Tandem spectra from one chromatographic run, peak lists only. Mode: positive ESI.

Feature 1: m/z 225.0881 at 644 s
209.024,100
207.165,88
105.059,54
179.211,21
189.068,7
151.199,6
183.125,5
109.143,5
143.111,4
197.094,3
184.051,3
137.091,3
208.187,3
97.079,3
111.084,2
113.043,2
169.057,2
211.176,2
193.162,2
107.093,2
155.114,2
209.832,2
195.238,2
134.119,2
147.158,1
168.178,1
57.085,1

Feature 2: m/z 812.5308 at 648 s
605.566,100
627.591,93
207.939,86
725.451,79
714.638,47
628.671,9
454.316,9
794.457,8
768.323,8
752.081,7
795.681,7
645.699,7
770.135,6
777.572,5
776.605,5
754.402,5
678.685,5
727.034,4
788.076,4
397.126,4
488.314,3
694.389,3
492.101,3
768.945,3
766.218,3
741.359,3
208.907,3
604.627,2
425.465,2
708.891,2
685.788,2
528.346,2
697.399,2
632.639,2
430.451,2
508.792,2

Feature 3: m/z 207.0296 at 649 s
189.180,100
151.079,43
165.029,27
129.127,26
179.138,21
91.045,17
203.025,14
123.156,14
149.113,14
204.145,13
161.132,12
192.998,9
137.111,9
146.995,6
189.927,6
162.927,5
111.079,5
115.154,3
104.957,3
134.995,2
177.099,2

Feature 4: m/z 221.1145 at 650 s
165.020,100
193.174,53
203.197,46
143.050,23
175.191,14
163.082,13
180.063,10
137.093,10
203.945,6
148.936,5
165.859,3
177.226,3
105.088,2
189.008,2
153.132,1

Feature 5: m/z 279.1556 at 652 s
205.039,100
261.138,86
149.034,33
243.259,29
167.101,26
223.149,24
262.257,13
137.128,11
219.185,10
163.151,9
221.210,9
251.282,8
201.085,7
191.066,7
195.150,7
145.107,6
244.242,6
177.121,6
183.140,6
147.153,5
237.108,5
179.170,5
181.199,4
151.109,4
165.116,4
217.147,4
222.117,4
220.022,3
215.834,3
234.966,3
109.147,2
231.090,2
238.023,2
194.049,2
209.229,2
157.082,2

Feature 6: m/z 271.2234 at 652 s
231.918,100
241.914,24
229.920,15
230.925,12
213.907,10
181.031,9
253.156,6
240.230,5
95.084,3
193.021,3
240.919,3
239.913,3
168.003,3
140.990,3
228.090,2
225.157,2
229.096,2
133.101,2
261.116,2
137.023,1

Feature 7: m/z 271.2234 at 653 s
253.187,100
254.319,13
229.149,12
235.276,11
197.181,9
145.109,8
159.080,8
207.210,7
240.270,5
215.067,5
211.193,4
186.929,4
243.136,4
213.192,4
109.095,3
129.052,3
236.104,3
183.028,2
201.250,2
188.951,2
143.016,2
225.070,2
230.010,2
223.988,1
153.077,1
198.164,1

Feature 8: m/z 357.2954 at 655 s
316.854,100
267.964,34
227.922,23
326.849,21
115.037,20
105.032,18
240.229,9
91.053,6
237.918,6
317.856,5
276.812,4
298.842,3
324.985,3
279.953,3
209.912,2
119.083,2
287.002,2
301.116,2
237.085,2
286.804,2
265.938,2
339.010,1
258.802,1
219.076,1
268.969,1
257.103,1
121.027,1
179.084,1

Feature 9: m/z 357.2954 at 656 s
245.110,100
339.151,33
115.041,32
341.020,30
133.058,20
227.072,14
240.203,11
263.174,8
113.099,7
340.088,6
311.166,4
301.169,4
321.266,4
297.110,4
239.128,3
313.155,3
245.755,3
237.188,3
325.260,2
209.137,2
163.181,2
193.196,2
223.076,1
283.134,1
330.123,1
279.155,1
219.857,1
259.204,1
298.080,1
215.200,1
265.051,1

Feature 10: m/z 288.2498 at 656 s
106.085,100
227.197,37
288.249,29
178.068,12
177.065,4
270.239,4
265.939,2
191.102,1

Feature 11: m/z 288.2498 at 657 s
106.058,100
227.270,48
270.107,23
88.114,11
271.176,9
191.139,4
178.090,3
253.182,3
106.908,2
244.191,2
252.032,2
228.902,1
228.043,1
259.134,1
183.081,1
261.218,1
225.102,1

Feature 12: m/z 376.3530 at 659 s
376.352,100
284.291,26
91.053,15
119.084,12
256.260,3
209.093,1
271.242,1
209.187,1
268.295,1

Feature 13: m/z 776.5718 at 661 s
591.725,100
759.402,15
758.395,14
692.606,9
691.563,9
634.578,9
442.401,7
611.308,7
719.208,6
447.172,6
639.618,6
744.352,5
571.267,5
662.635,5
572.657,4
322.217,4
732.298,4
549.521,4
472.961,4
733.122,4
660.472,4
438.425,3
769.546,3
771.213,3
652.292,3
636.493,3
716.238,3
677.357,3
704.068,3
658.086,3
266.290,2
702.740,2
729.081,2
749.756,2
689.861,2
768.501,2

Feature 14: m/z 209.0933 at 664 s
191.145,100
153.134,22
149.064,17
131.078,11
139.163,9
193.019,7
167.042,7
181.191,6
168.042,5
135.178,5
83.094,3
99.094,3
191.788,3
123.133,2
172.932,2
121.130,2
132.143,2
152.045,2
81.084,2
133.092,1
166.207,1
127.143,1

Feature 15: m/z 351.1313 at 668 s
333.273,100
305.228,64
187.052,21
315.197,18
329.775,12
293.257,11
307.072,10
245.729,10
311.092,9
269.194,8
291.229,8
259.298,8
265.918,8
295.106,7
150.185,7
101.045,6
247.189,6
183.092,5
175.117,5
279.160,5
349.184,5
123.114,4
133.097,4
184.915,4
292.196,4
332.389,4
271.007,4
137.110,3
95.092,3
275.296,3
233.188,3
273.291,3
99.114,2

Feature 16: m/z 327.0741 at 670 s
251.002,100
223.066,92
207.068,65
309.161,49
104.966,26
205.096,21
267.114,14
175.095,9
253.132,6
283.025,6
298.992,5
271.064,4
291.174,4
242.025,4
285.116,4
249.302,4
210.031,3
231.273,3
224.758,3
307.331,3
123.098,3
283.922,3
154.071,2
279.287,2
195.155,2
239.227,2
212.930,2
264.276,2
133.053,1
241.007,1
205.956,1
165.172,1
181.059,1
220.990,1
182.985,1

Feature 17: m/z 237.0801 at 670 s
195.033,100
116.966,87
134.977,10
237.077,7
152.987,3
227.922,3
105.032,2
193.062,2
219.077,1

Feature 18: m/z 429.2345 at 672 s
98.983,100
208.950,60
318.918,11
359.023,9
341.014,6
370.958,5
371.953,4
149.043,3
361.956,2
172.973,1

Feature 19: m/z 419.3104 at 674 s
275.079,100
127.028,50
401.167,37
293.201,37
410.741,32
402.251,17
359.240,13
149.041,9
411.404,8
273.947,7
377.167,6
402.967,5
279.146,4
377.967,4
375.144,3
376.001,3
363.153,3
341.207,3
383.229,3
303.115,2
384.151,2
307.220,2
265.330,2
230.178,2
387.385,2
305.284,2
286.088,2
355.246,2
366.293,2
374.085,2
345.056,2
356.196,2
397.834,2
167.161,2
151.070,2
297.237,2

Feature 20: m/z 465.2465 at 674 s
331.125,100
433.148,35
377.086,28
387.189,12
117.008,11
321.023,10
175.013,9
171.135,7
152.945,6
447.167,6
305.031,6
409.106,6
210.083,6
108.887,5
463.014,5
383.401,5
193.998,5
243.207,5
409.483,5
324.158,5

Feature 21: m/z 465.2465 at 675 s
433.148,100
387.278,73
447.062,37
448.236,34
409.110,33
405.094,28
465.251,15
424.241,14
406.227,14
259.021,13
407.252,11
393.734,8
305.259,6
403.352,6
402.154,6
453.975,5
422.128,5
212.993,5
331.104,5
435.216,5
361.412,5
265.092,4
321.199,4
301.011,4
419.267,4
421.308,4
191.175,4
377.252,4
430.422,4
429.195,4
422.914,4
371.265,4
437.892,4
359.350,4
295.219,4
345.238,4

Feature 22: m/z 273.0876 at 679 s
255.113,100
215.143,27
213.171,23
163.113,15
181.118,14
211.206,12
217.147,12
241.105,12
195.235,10
142.990,9
203.194,9
177.210,9
191.087,8
213.971,7
245.298,6
128.901,6
232.052,5
147.181,5
188.158,5
256.123,5
130.118,5
157.082,5
151.129,4
237.112,4
229.887,4
228.874,4
167.178,3
233.159,3
61.032,2

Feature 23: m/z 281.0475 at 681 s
263.174,100
245.261,21
235.211,20
253.131,10
239.233,8
221.048,8
237.041,7
195.141,5
225.119,5
244.222,5
191.132,4
237.932,4
149.162,3
165.104,3
207.181,3
249.170,3
161.090,2
264.240,2
236.037,2
111.090,2
222.148,1
209.185,1
150.103,1
147.121,1
201.191,1
177.195,1
175.048,1
121.096,1
123.032,1

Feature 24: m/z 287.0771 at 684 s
177.048,100
269.158,74
226.278,35
270.280,21
227.258,15
259.127,13
255.239,8
245.145,6
229.283,6
251.230,4
217.161,3
109.082,3
231.112,3
259.875,3
253.314,3
128.902,2
199.064,2
241.126,2
242.153,2
175.207,2
147.079,2
183.164,2
284.929,2
155.142,1
243.213,1
81.064,1
216.168,1
171.101,1
268.167,1

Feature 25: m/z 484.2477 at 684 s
225.109,100
395.201,25
155.105,8
153.089,4
99.079,4
133.084,2
171.099,2
169.083,1

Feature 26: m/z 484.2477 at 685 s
395.174,100
467.238,87
225.024,6
465.518,2
423.985,1
468.083,1
396.020,1

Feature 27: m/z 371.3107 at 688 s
195.033,100
111.043,29
116.966,26
268.260,24
129.053,23
101.058,15
105.032,14
285.007,7
268.946,7
138.991,7
361.957,6
310.993,6
329.001,3
147.063,3
118.982,3
315.132,3
244.954,3
233.092,2
120.980,2
205.099,2
251.066,2
159.011,2
196.036,2
133.084,2
91.053,2
255.022,2
329.078,2
109.100,1
309.198,1
166.074,1
156.146,1
279.929,1

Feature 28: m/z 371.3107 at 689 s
259.135,100
241.049,29
129.063,23
146.960,20
355.073,20
268.198,19
353.187,13
329.027,8
315.048,7
111.066,5
354.242,5
311.113,4
251.135,2
249.082,2
327.101,2
195.049,2
325.252,2
312.168,2
271.066,1
233.109,1
362.265,1
255.202,1

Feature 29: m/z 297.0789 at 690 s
283.027,100
105.032,89
279.228,76
267.031,41
109.100,35
285.042,34
281.047,33
280.125,23
95.084,22
219.077,21
123.115,20
121.099,19
261.217,19
135.115,15
284.026,14
91.053,13
149.131,12
107.084,12
243.208,12
111.116,11
105.068,11
233.224,11
227.922,10
219.113,10
97.100,10
119.084,9
191.082,8

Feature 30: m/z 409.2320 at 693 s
391.212,100
363.222,58
187.052,55
245.167,11
345.244,8
392.235,7
373.278,7
227.189,3
348.906,3
364.210,3
389.940,3
377.150,2
279.231,2
353.209,2
331.241,2
350.087,1
365.906,1
323.925,1
374.148,1

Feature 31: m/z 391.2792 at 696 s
279.102,100
148.951,90
113.062,29
261.005,26
166.971,19
71.071,9
373.239,4
280.019,2
391.284,1
374.195,1

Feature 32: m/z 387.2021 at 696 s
331.126,100
229.095,67
105.032,17
285.157,14
175.013,11
128.951,6
316.856,6
231.076,5
275.061,5
320.847,5
120.127,4
260.816,4
145.080,4
284.882,4
91.943,3
333.905,3

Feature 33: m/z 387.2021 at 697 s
331.125,100
369.314,31
285.237,26
370.229,10
229.141,9
327.167,8
345.093,8
223.184,7
351.343,5
342.289,5
325.381,4
184.993,4
341.183,4
183.116,4
301.978,3
227.212,3
309.203,3
298.356,3
245.205,3
265.157,3
283.320,2
149.051,2
343.007,2
310.906,2
313.161,2
343.799,2
275.144,2
289.234,2
291.222,2
315.147,2
297.141,2
251.082,2
241.141,2
324.342,2
205.096,2
279.228,2

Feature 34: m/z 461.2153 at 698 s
405.125,100
353.155,88
443.209,13
401.107,6
297.185,4
406.120,4
354.216,3
241.030,3
444.276,3
164.989,2
416.467,2
441.778,2
327.234,2
349.103,1
323.226,1
143.084,1
425.930,1
399.128,1
387.281,1
404.050,1
342.364,1
141.102,1
357.116,1
417.893,1
204.146,1

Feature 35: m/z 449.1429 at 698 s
449.142,100
260.988,82
393.080,81
337.019,42
147.115,11
409.781,7
189.161,3
360.893,2
163.014,2
318.853,2
419.778,2
358.893,2
109.075,2
320.848,2
408.784,1
138.992,1
133.099,1
161.131,1

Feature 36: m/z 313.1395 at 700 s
91.053,100
105.032,68
117.068,46
107.048,34
149.021,34
255.886,34
111.043,32
129.053,27
207.114,26
193.098,26
283.027,24
217.097,21
295.145,21
101.058,16
183.099,15
129.068,14
95.084,13
209.093,12
181.098,12
271.162,11
115.053,10
175.013,10
167.083,10
109.100,10
202.919,9
201.044,9
285.004,7
105.068,7
257.052,6
128.951,6
235.108,6
143.083,6
131.048,6
159.079,6

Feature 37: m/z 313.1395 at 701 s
205.049,100
295.111,56
207.176,32
239.054,29
91.123,15
183.159,14
149.023,14
193.105,11
235.100,9
129.011,8
271.325,7
201.226,7
296.249,6
285.270,6
253.154,6
267.154,5
217.024,5
259.225,5
269.084,5
213.118,4
215.226,4
299.268,3
165.142,3
139.150,3
197.103,3
197.835,3
191.113,3
211.093,2
255.233,2
187.130,2
168.036,2
281.282,2
155.155,2
131.156,1
123.138,1
209.193,1

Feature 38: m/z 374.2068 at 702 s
329.107,100
357.127,43
356.202,41
254.243,18
358.081,13
282.222,11
314.107,8
316.174,8
255.167,7
128.936,7
339.256,7
283.144,6
187.091,6
324.270,6
296.262,6
332.124,5
288.937,5
346.343,5
246.270,4
193.113,4
235.090,4
164.100,4
119.081,4
310.224,3
276.242,3
90.968,3
257.117,3
360.054,3
131.006,3
330.042,3
204.029,3
341.234,2
149.018,2
126.031,2
228.141,2
284.174,2

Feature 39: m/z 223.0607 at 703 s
223.061,100
207.030,43
209.009,27
105.032,11
145.063,6
164.956,4
205.099,3
131.048,2
191.083,2
210.988,1
194.070,1
107.048,1
117.069,1
91.053,1
192.977,1
205.156,1

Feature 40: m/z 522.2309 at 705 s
449.131,100
505.271,43
504.607,25
337.244,17
466.315,14
513.278,7
462.122,5
503.472,3
463.944,3
506.315,3
437.067,3
514.016,2
463.105,2
201.124,2
370.919,1
280.698,1
315.291,1
477.997,1
459.073,1
305.298,1
411.238,1
437.767,1

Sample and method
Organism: Homo sapiens
Mass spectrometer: LTQ Orbitrap Velos
Study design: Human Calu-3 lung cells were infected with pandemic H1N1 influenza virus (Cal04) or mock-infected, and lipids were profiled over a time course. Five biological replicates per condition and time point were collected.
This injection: extract: MPLEx chloroform/methanol, organic phase (lipids); material: cultured lung cells, lipid extract; method: lipidomics LC-MS/MS, positive mode, C18 column, LTQ Orbitrap Velos; treatment: mock infection; strain: Calu-3; time: 24 h
Study: Human Calu-3 cell lipidome response to H1N1
